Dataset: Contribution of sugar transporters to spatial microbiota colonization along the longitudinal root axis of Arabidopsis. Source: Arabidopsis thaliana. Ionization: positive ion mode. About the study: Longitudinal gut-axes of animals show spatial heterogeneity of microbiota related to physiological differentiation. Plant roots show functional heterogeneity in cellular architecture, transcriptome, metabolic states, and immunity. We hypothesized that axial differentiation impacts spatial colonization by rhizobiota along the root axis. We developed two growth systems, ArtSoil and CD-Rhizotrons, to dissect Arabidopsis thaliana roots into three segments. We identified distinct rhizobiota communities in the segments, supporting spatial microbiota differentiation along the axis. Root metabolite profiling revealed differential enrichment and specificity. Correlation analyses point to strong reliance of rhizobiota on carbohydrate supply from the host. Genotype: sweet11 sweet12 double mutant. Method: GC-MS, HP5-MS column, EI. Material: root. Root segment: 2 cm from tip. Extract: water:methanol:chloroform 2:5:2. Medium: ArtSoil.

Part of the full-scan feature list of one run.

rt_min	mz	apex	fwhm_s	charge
23.92	484.4	2.2e3	2	-
23.92	101.0	2.1e3	2	-
23.92	315.0	2.1e3	9	-
23.92	216.1	2.1e3	2	-
23.92	289.2	2.0e3	2	-
23.92	186.1	1.8e3	3	-
23.92	72.1	1.7e3	2	-
23.92	202.1	1.7e3	2	-
23.92	248.1	1.7e3	2	-
23.92	243.1	1.7e3	2	-
23.92	194.0	1.7e3	5	-
23.92	353.3	1.6e3	2	-
23.92	246.1	1.5e3	2	-
23.92	154.0	1.5e3	14	-
23.92	180.0	1.4e3	3	-
23.92	313.0	1.4e3	9	-
23.92	97.1	1.0e4	2	-
23.92	175.1	7.8e3	2	-
23.92	155.1	7.6e3	2	-
23.92	329.2	7.0e3	3	1
23.92	134.0	6.5e3	2	-
23.92	189.1	6.2e3	2	-
23.92	106.0	5.5e3	2	-
23.92	303.3	5.5e3	2	1
23.92	158.1	5.3e3	2	-
23.92	165.0	4.9e3	4	-
23.92	162.1	4.7e3	2	-
23.92	261.2	4.6e3	2	1
23.92	108.1	4.6e3	2	-
23.92	185.1	4.5e3	2	-
23.92	245.2	4.5e3	2	-
23.92	229.1	4.4e3	2	1
23.92	187.1	4.3e3	2	-
23.92	354.3	4.2e3	2	-
23.92	247.2	4.2e3	2	-
23.92	214.1	3.9e3	2	-
23.92	174.1	3.8e3	2	-
23.92	179.0	3.8e3	3	-
23.92	169.1	3.6e3	2	-
23.92	228.1	3.3e3	2	-
